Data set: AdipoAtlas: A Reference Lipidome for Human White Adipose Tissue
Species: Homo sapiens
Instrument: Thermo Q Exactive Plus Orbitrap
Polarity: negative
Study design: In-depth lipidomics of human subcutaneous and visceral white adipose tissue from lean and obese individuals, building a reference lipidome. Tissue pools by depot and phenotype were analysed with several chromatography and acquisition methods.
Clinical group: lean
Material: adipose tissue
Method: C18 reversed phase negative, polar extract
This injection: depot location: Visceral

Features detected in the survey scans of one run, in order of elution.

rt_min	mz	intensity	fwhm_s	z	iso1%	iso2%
13.36	772.462	3.3e4	6	-	-	-
13.48	370.887	7.1e4	121	-	-	-
13.51	232.915	1.5e5	210	-	-	-
13.51	243.947	7.3e4	196	-	-	-
13.51	566.903	5.8e4	99	-	-	-
13.51	382.911	3.3e4	74	-	-	-
13.52	395.908	5.7e4	109	-	-	-
13.54	142.896	7.4e4	376	-	-	-
13.54	356.924	5.7e4	87	-	-	-
13.54	170.833	4.3e4	54	-	-	-
13.54	354.909	3.4e4	85	-	-	-
13.56	442.894	1.8e5	109	1	8	-
13.56	576.864	1.5e5	109	-	-	-
13.56	462.880	8.0e4	103	-	-	-
13.56	588.837	6.2e4	103	-	-	-
13.56	401.925	6.0e4	95	-	-	-
13.56	148.950	6.0e4	185	-	-	-
13.56	512.878	4.9e4	96	-	-	-
13.56	566.834	3.7e4	61	-	-	-
13.56	288.936	1.1e5	195	-	-	-
13.57	254.917	2.4e5	557	1	6	-
13.57	510.881	1.5e5	107	-	-	-
13.57	265.951	6.1e4	88	-	-	-
13.57	328.904	4.4e4	84	-	-	-
13.57	121.944	3.6e4	60	-	-	-
13.58	378.918	1.0e6	223	1	8	-
13.58	310.931	8.3e5	197	-	-	-
13.58	582.881	3.2e5	112	1	12	-
13.58	440.889	2.1e5	184	-	-	-
13.58	508.876	2.0e5	108	-	-	-
13.58	300.902	1.4e5	156	-	-	-
13.58	504.864	1.3e5	110	-	-	-
13.58	572.851	1.0e5	98	-	-	-
13.58	352.912	7.9e4	84	-	-	-
13.58	197.963	7.5e4	89	-	-	-
13.58	492.899	6.9e4	104	1	18	-
13.58	216.937	6.4e4	18	-	-	-
13.58	515.897	5.1e4	73	1	43	-
13.58	243.953	3.8e4	42	-	-	-
13.58	230.900	3.5e4	63	-	-	-
13.59	578.869	1.0e5	94	-	-	-
13.59	424.911	8.1e4	115	-	-	-
13.59	712.839	6.4e4	89	-	-	-
13.59	604.872	6.1e4	98	-	-	-
13.59	323.909	3.6e4	93	-	-	-
13.59	580.866	3.3e4	73	-	-	-
13.60	146.966	1.2e5	60	-	-	-
13.60	317.951	8.8e4	224	-	-	-
13.60	302.899	5.2e4	107	-	-	-
13.60	134.875	3.6e4	57	-	-	-
13.60	448.850	3.3e4	62	-	-	-
13.61	304.914	2.1e5	204	-	-	-
13.61	666.842	4.6e4	92	-	-	-
13.61	136.872	4.4e4	57	-	-	-
13.61	531.883	3.8e4	80	-	-	-
13.61	358.861	3.7e4	63	-	-	-
13.61	724.813	3.4e4	71	-	-	-
13.62	215.868	4.4e4	55	-	-	-
13.65	396.891	5.4e4	80	-	-	-
13.65	284.925	5.1e4	81	-	-	-
13.66	232.764	1.3e5	77	-	-	-
13.67	228.903	5.3e4	79	-	-	-
13.67	236.759	3.8e4	50	-	-	-
13.68	506.861	4.7e4	82	-	-	-
13.69	230.766	1.1e5	82	-	-	-
13.69	333.938	9.0e4	112	-	-	-
13.69	432.865	4.1e4	69	-	-	-
13.70	356.888	3.5e4	58	-	-	-
13.72	239.949	4.0e4	59	-	-	-
13.73	520.910	3.8e5	149	-	-	-
13.73	129.976	3.2e5	157	-	-	-
13.73	322.904	1.7e5	190	-	-	-
13.73	436.877	1.5e5	112	-	-	-
13.73	376.903	8.3e4	87	-	-	-
13.73	226.963	6.1e4	138	-	-	-
13.73	298.887	5.5e4	61	-	-	-
13.73	312.875	5.1e4	88	-	-	-
13.73	656.825	4.4e4	72	-	-	-
13.73	708.826	4.3e4	69	-	-	-
13.73	500.853	4.1e4	59	-	-	-
13.73	380.863	3.8e4	75	-	-	-
13.74	714.844	3.2e4	75	-	-	-
13.76	463.896	4.2e4	86	-	-	-
13.78	234.761	9.2e4	53	-	-	-
13.78	170.944	8.2e4	99	-	-	-
13.78	264.934	4.8e4	171	-	-	-
13.79	167.837	4.2e4	53	-	-	-
13.79	176.900	3.7e4	62	-	-	-
13.80	363.942	5.0e4	130	-	-	-
13.82	498.847	3.6e4	69	-	-	-
13.82	102.957	4.2e5	227	-	-	-
13.86	327.921	4.7e4	84	-	-	-
13.88	175.969	3.3e4	62	-	-	-
13.88	530.867	7.9e4	108	-	-	-
13.90	537.900	3.4e4	73	-	-	-
13.91	216.937	6.5e4	25	-	-	-
13.91	438.874	4.9e4	112	-	-	-
13.92	296.890	7.3e4	108	-	-	-
13.92	246.936	3.8e4	126	-	-	-
13.93	598.854	6.8e4	100	-	-	-
